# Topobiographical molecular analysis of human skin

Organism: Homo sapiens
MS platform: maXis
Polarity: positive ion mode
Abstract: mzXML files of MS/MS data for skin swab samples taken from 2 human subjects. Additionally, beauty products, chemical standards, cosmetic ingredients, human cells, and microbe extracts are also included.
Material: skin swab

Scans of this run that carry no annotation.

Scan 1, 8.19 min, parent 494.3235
mass = [450.3769,449.3774,413.2159,355.2908,246.9203,239.1418,191.1018,178.0912,177.0899,129.0498,123.0443,117.0651,115.0752,105.0304]
ab = [9,19,10,15,9,15,9,21,100,10,9,8,9,20]

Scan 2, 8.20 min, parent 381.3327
mass = [379.2020,315.2969,275.2682,247.2410,233.2156,206.1944,199.1459,169.1932,159.1123,147.1161,145.1010,141.1609,109.0994,105.0698]
ab = [38,37,43,41,34,41,47,35,56,100,86,37,58,35]

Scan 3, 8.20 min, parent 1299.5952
mass = [1123.5623,978.5167,977.5079,778.4070,777.3996,578.3023,577.2997,383.2065,378.1963,377.1933,201.1083,178.0892,177.0893,105.0310]
ab = [8,12,25,13,27,14,27,9,14,100,17,10,84,13]

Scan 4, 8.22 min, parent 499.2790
mass = [440.2787,411.3230,408.1839,377.2070,355.3271,337.1057,257.2389,195.1080,178.0920,177.1101,175.0146,159.0171,107.0806,105.0311]
ab = [96,93,100,78,89,93,85,78,78,78,78,85,82,93]

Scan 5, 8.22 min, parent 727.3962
mass = [367.1430,366.1374,365.1349,337.1044]
ab = [8,25,100,13]

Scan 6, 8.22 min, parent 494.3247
mass = [475.3333,451.3692,417.3854,356.2845,355.2801,239.0921,209.1139,191.1075,178.0918,177.0896,155.1696,129.0493,121.0982,105.0299]
ab = [8,10,7,8,22,8,12,9,22,100,8,13,9,10]

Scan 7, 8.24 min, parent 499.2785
mass = [496.3682,436.3366,379.1940,377.1990,333.1746,302.2881,247.0828,239.1718,201.1440,199.1217,178.0910,177.0896,175.0131,141.1142]
ab = [89,66,55,71,53,55,55,55,53,66,55,100,74,66]

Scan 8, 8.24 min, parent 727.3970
mass = [725.5952,724.7374,724.3433,377.1814,367.1421,366.1360,365.1314,363.3062,337.1029]
ab = [4,4,4,5,7,24,100,5,14]

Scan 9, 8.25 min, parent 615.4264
mass = [613.4706,612.4716,607.9299,607.4456,606.9485,393.2044,366.1337,347.2149,337.1032,288.2649,271.2247,265.1590,177.1009,133.0825]
ab = [79,72,53,70,100,62,64,62,53,47,53,49,72,92]

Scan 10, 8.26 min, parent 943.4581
mass = [941.6794,940.5513,939.5471,858.4540,546.2370,511.2310,483.3508,376.2343,365.1364,283.2639,199.1636,178.0867,177.0876,139.1161]
ab = [57,86,100,45,55,47,47,49,51,73,49,45,76,45]

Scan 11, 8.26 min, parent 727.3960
mass = [727.4000,708.4730,367.1376,366.1381,365.1331,337.1057]
ab = [4,4,12,15,100,7]

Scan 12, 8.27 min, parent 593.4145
mass = [591.4551,587.9449,587.9015,587.4070,585.9315,585.4305,584.9213,387.2507,338.1103,144.0771,131.0708,124.0759,102.0633,99.1143]
ab = [74,48,57,78,72,94,94,48,48,52,85,54,100,52]

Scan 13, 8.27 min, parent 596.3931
mass = [594.4408,593.9409,593.4405,585.9363,585.4329,584.9285,459.2809,450.2633,400.8145,337.0962,277.2135,137.0999,133.0866,105.0311]
ab = [25,93,100,14,17,36,16,10,10,14,12,10,10,10]

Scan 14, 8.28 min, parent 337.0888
mass = [335.1853,314.8675,299.3043,298.3064,270.0245,247.1486,177.1541]
ab = [10,11,14,100,10,12,16]

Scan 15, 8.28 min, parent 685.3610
mass = [683.3834,478.2810,342.2672,327.8292,265.1430,241.1500,227.1283,199.0910,178.0895,125.1017,123.0400,107.0827,105.0303,101.0535]
ab = [68,58,73,68,63,65,58,60,80,100,88,58,55,58]

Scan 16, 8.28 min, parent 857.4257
mass = [854.5131,853.5184,746.3462,745.3380,599.2796,546.2311,545.2332,314.2410,201.1087,178.0928,177.0884,123.0409,111.0406,105.0317]
ab = [45,33,35,43,40,51,100,32,45,36,93,32,62,52]

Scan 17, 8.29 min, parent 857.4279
mass = [854.5071,853.5178,745.3455,578.2927,546.2392,545.2349,514.3384,399.1706,313.2371,201.1104,177.0891,129.0518,111.0413,105.0334]
ab = [29,44,37,29,27,34,26,25,43,24,100,26,30,40]

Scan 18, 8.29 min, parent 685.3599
mass = [561.3525,423.1935,409.2245,380.2559,342.2635,341.2654,321.2439,321.1286,320.1781,229.1391,189.0162,178.0869,177.0892,105.0325]
ab = [36,35,61,36,32,61,32,33,32,32,40,56,100,68]

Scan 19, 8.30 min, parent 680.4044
mass = [541.3739,378.1977,377.1942,367.1335,366.1374,365.1339,342.2692,341.2657,338.1062,337.1021,178.0923,177.0896,129.0500,105.0318]
ab = [8,8,17,6,26,100,6,25,10,62,6,40,9,13]

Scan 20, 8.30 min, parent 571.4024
mass = [569.4352,569.3765,565.9005,565.3849,563.4166,562.9140,553.4027,440.2662,423.3653,335.2891,273.1681,163.0715,146.0911,133.0861]
ab = [43,41,51,35,62,100,42,43,51,80,37,43,37,44]

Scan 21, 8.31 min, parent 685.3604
mass = [681.4374,665.4758,546.2389,545.2302,542.3654,378.1958,377.1965,365.1302,342.2726,245.1393,178.0932,177.0883,125.0594,105.0324]
ab = [23,22,19,16,18,25,35,16,42,18,38,85,16,100]

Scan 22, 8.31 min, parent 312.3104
mass = [310.2495,295.2161,273.2201,265.9333,259.1588,165.1216,163.0612,153.0913,149.0579,140.1193,139.9847,137.0858,117.9617,105.0300]
ab = [14,18,27,19,21,17,18,21,100,20,19,20,15,33]

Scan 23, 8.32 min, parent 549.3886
mass = [543.8907,543.3738,541.8917,541.3975,540.9031,511.3996,485.3401,341.2926,232.1259,227.1259,134.0879,133.0836,132.9507,113.1341]
ab = [32,54,30,100,75,25,26,30,26,31,25,42,24,24]

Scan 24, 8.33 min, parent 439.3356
mass = [421.3405,307.2548,285.7824,240.1545,216.9249,203.1432,189.1649,187.1455,184.1279,163.0776,149.0899,145.0954,135.0797,122.1066]
ab = [76,68,74,71,71,68,88,68,71,85,100,97,68,65]

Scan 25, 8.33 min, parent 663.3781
mass = [626.4655,625.4658,455.3726,388.2357,387.2375,378.1974,377.1926,369.2247,342.2691,341.2665,227.1251,177.0885,109.1000,105.0326]
ab = [25,35,18,20,47,23,80,19,32,100,22,89,16,46]

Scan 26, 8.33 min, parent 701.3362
mass = [699.4053,557.3036,365.1382,343.1570,338.1001,337.1037,309.2864,283.2605,274.1828,243.9427,221.0762,214.0589,163.0708,105.0290]
ab = [25,19,19,40,27,100,19,19,24,21,18,18,51,18]

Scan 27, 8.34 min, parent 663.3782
mass = [626.4684,625.4603,541.3669,505.2419,483.3659,387.2365,378.1940,377.1932,369.2276,342.2664,341.2648,178.0905,177.0900,105.0309]
ab = [9,12,19,9,10,15,18,57,9,19,95,12,100,17]

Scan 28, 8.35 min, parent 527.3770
mass = [524.8499,524.4199,521.8768,521.3613,520.3906,519.8860,519.3910,518.8889,511.3958,393.2438,377.2067,255.1639,107.0888,99.1162]
ab = [22,14,19,28,22,32,23,100,15,23,14,13,14,13]

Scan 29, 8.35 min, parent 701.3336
mass = [698.4488,683.5594,667.4816,407.3365,365.1377,343.9035,343.1568,338.1081,337.1037,299.2332,177.0903,163.0692,146.0934,105.0362]
ab = [33,26,27,28,26,28,34,29,86,28,28,100,23,29]

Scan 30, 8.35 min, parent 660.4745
mass = [541.3748,505.2365,455.3713,388.2348,377.1927,369.2255,342.2675,341.2661,269.2092,178.0951,177.0881,111.0412,105.0307,97.0992]
ab = [24,14,11,12,62,12,24,72,10,14,100,12,21,14]

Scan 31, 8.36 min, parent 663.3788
mass = [622.3234,542.3739,541.3734,505.2387,411.3591,378.1954,377.1923,342.2690,341.2666,269.2104,178.0937,177.0890,111.0422,105.0304]
ab = [4,6,24,5,4,26,50,17,58,6,16,100,4,12]

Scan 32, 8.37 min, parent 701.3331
mass = [697.5456,668.4758,367.3255,365.1260,343.1532,341.2504,337.1567,337.1057,297.9073,274.1599,261.1020,163.0739,125.0995,105.0316]
ab = [55,66,47,68,94,51,60,100,51,49,53,98,51,70]

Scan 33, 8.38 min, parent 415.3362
mass = [413.3140,401.2106,397.3442,249.2283,178.0939,177.0985,119.1024,119.0829,115.0475,109.1145,109.0987,106.0380,105.0677,95.0807]
ab = [49,53,62,68,79,49,47,51,49,47,72,47,47,100]

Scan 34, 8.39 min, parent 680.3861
mass = [665.4182,663.4094,541.3715,378.1983,377.1928,366.1371,365.1341,341.2667,338.1041,337.1042,178.0936,177.0889,111.0413,105.0304]
ab = [9,14,10,9,34,36,100,28,15,67,8,38,6,13]

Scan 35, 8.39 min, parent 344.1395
mass = [342.2869,328.2827,321.0572,311.2091,309.2008,250.1865,207.2091,195.1162,165.0833,164.0789,163.0744,107.9637,106.0339,105.0322]
ab = [5,6,5,11,6,8,5,5,5,17,100,5,15,24]

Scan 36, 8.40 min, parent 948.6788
mass = [931.6913,866.5469,734.4954,517.3810,352.9773,327.0807,287.0611,250.1833,189.1254,180.0555,176.0681,173.0919,133.1021,125.1261]
ab = [100,71,81,68,77,71,74,87,71,68,68,74,77,65]

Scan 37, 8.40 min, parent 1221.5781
mass = [1216.6469,1082.4425,1002.5026,1001.4853,1000.4896,999.4862,978.5093,799.3742,493.0988,410.9035,295.1444,184.1010,129.0619,111.0440]
ab = [55,45,41,84,100,88,45,53,41,41,41,43,51,45]

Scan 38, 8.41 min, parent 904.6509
mass = [888.6864,887.6567,561.4056,560.3821,350.8700,332.1014,269.7141,265.0555,253.2936,252.1242,162.1258,139.0763,135.1190,125.0972]
ab = [47,75,56,100,41,41,46,49,39,39,41,41,44,41]

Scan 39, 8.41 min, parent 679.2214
mass = [664.4158,663.4070,377.1930,367.1356,366.1370,365.1328,342.2699,341.2688,338.1076,337.1016,177.0882,129.0520,105.0322]
ab = [5,5,10,11,33,100,6,15,11,56,25,5,6]

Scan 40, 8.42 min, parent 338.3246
mass = [322.3144,321.3113,303.3034,268.2664,237.2204,223.2456,198.1859,195.1671,181.1912,181.1574,177.1620,153.1240,142.1207,119.0851]
ab = [39,100,89,28,23,25,21,21,21,21,36,31,35,40]

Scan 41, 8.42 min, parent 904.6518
mass = [902.6260,894.0585,888.6719,887.6724,562.3867,561.3877,560.3895,500.3721,337.1093,299.2437,226.1632,201.1046,168.1113,133.0838]
ab = [28,28,33,42,28,32,100,30,40,32,35,27,27,30]

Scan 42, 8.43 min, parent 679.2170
mass = [663.4088,541.3702,378.1996,377.1954,367.1398,366.1376,365.1328,342.2673,341.2657,338.1054,337.1018,177.0892,111.0418,105.0325]
ab = [6,9,4,22,9,22,100,8,20,17,49,27,7,6]

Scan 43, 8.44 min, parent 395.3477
mass = [393.2901,377.3240,287.2745,275.2666,255.2023,213.1612,177.0876,159.1149,149.1305,145.0979,133.0987,131.0854,129.0679,119.0844]
ab = [48,29,31,31,70,44,33,100,33,76,59,34,31,41]

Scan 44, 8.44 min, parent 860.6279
mass = [858.5355,843.6315,591.3486,515.3705,505.3859,489.3543,445.2819,365.1392,295.2058,287.0644,241.1035,233.1105,128.9489,97.1016]
ab = [54,73,52,58,69,90,48,87,52,50,50,100,46,52]

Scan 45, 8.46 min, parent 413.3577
mass = [411.3590,396.3677,395.3642,301.1402,275.2663,231.1681,187.1477,177.1267,165.1241,161.1300,159.1145,129.0671,119.0821,117.0680]
ab = [32,34,100,10,8,7,10,14,11,16,21,9,13,8]

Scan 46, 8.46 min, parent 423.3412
mass = [339.2668,328.2625,327.2652,309.2472,219.1722,217.1945,205.1885,187.1465,137.1329,135.1137,133.1010,123.1147,121.0994,109.0979]
ab = [23,19,100,16,39,43,19,19,18,18,15,25,21,16]

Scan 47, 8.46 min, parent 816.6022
mass = [801.6133,800.6194,799.6139,539.4401,477.3467,474.3539,439.3360,386.3667,368.1260,354.2109,184.8853,178.0920,168.1731,120.0786]
ab = [65,100,100,51,57,63,47,47,47,47,49,45,45,57]

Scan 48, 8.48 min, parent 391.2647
mass = [389.2286,377.3186,255.2077,251.0421,216.9190,195.1178,173.0604,167.0324,163.0739,150.0305,149.0208,121.0256,105.0677,93.0310]
ab = [15,11,8,23,8,18,8,18,8,15,100,16,14,9]

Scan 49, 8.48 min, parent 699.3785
mass = [696.4429,463.3847,434.3702,385.1756,378.1939,338.0990,337.0981,311.2510,293.2517,283.1066,231.1990,206.1886,163.0726,105.0290]
ab = [50,44,50,46,72,43,100,50,43,50,44,50,43,59]

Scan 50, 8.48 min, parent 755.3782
mass = [752.5824,719.5228,411.3387,407.3663,367.1367,366.1344,365.1332,356.7861,337.1006,261.2000,215.1540,177.0931,173.1538,133.9774]
ab = [16,13,11,12,14,35,100,11,19,13,20,11,18,11]

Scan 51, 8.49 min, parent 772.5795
mass = [756.5858,755.5901,735.5622,415.2471,409.3652,381.0956,377.2027,366.1298,365.1360,337.2624,337.1021,271.1068,213.0042,169.2034]
ab = [42,100,17,17,17,22,27,18,22,16,25,20,20,20]

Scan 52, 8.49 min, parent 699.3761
mass = [381.1283,377.1940,367.2719,356.2894,349.2034,295.2194,201.1072,180.1035,177.0904,164.1496,163.0726,145.0906,112.0898,105.0324]
ab = [41,67,36,52,38,35,55,38,48,35,100,41,35,35]

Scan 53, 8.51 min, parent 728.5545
mass = [726.5211,713.5623,712.5608,711.5599,413.2720,385.3704,365.1342,341.3420,338.1075,337.1022,265.1620,177.1106,145.0930,125.1306]
ab = [11,15,27,50,11,15,12,11,33,100,10,11,10,12]

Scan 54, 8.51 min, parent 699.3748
mass = [540.4618,383.2350,371.2568,345.1230,307.2549,196.1256,191.9052,177.0895,165.1650,163.0769,129.0686,123.0466,107.9650,105.0324]
ab = [75,41,39,59,42,39,38,100,41,81,39,39,41,72]

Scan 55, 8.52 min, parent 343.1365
mass = [341.2553,328.0882,307.1887,165.0781,164.0778,163.0730,139.1161,106.0326,105.0326]
ab = [7,5,5,5,16,100,5,6,44]

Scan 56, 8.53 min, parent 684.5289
mass = [681.5526,668.5312,667.5329,623.5085,367.1379,366.1366,365.1300,355.3080,355.2773,340.1200,265.1618,161.1172,111.1152,105.0697]
ab = [20,39,100,17,16,17,19,14,14,17,22,14,14,16]

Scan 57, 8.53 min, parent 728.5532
mass = [726.5048,712.5566,711.5608,413.2627,411.3524,365.1312,341.3335,339.1059,338.1044,337.1005,303.2359,211.1282,160.1069,117.0866]
ab = [8,7,16,5,5,13,8,12,27,100,5,5,6,5]

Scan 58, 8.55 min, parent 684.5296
mass = [682.4627,681.4633,668.5375,667.5311,665.4531,368.1411,367.1392,366.1420,365.1354,337.1010,243.9364,193.1686,167.1408,111.0426]
ab = [38,30,36,100,31,37,44,56,57,45,32,32,28,34]

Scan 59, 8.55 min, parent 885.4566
mass = [882.5464,763.4546,760.3558,745.3478,573.3903,572.3898,564.3643,546.2328,545.2339,477.2419,179.0936,178.0909,177.0869,123.0421]
ab = [43,75,34,47,37,100,34,53,47,34,33,35,93,35]

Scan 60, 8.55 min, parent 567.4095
mass = [565.4076,379.2692,378.2621,267.1340,266.1361,248.1251,220.1313,202.1216,193.1196,175.1102,174.1317,147.1137,120.0532,97.0252]
ab = [20,17,69,22,100,79,29,16,21,29,13,17,17,13]
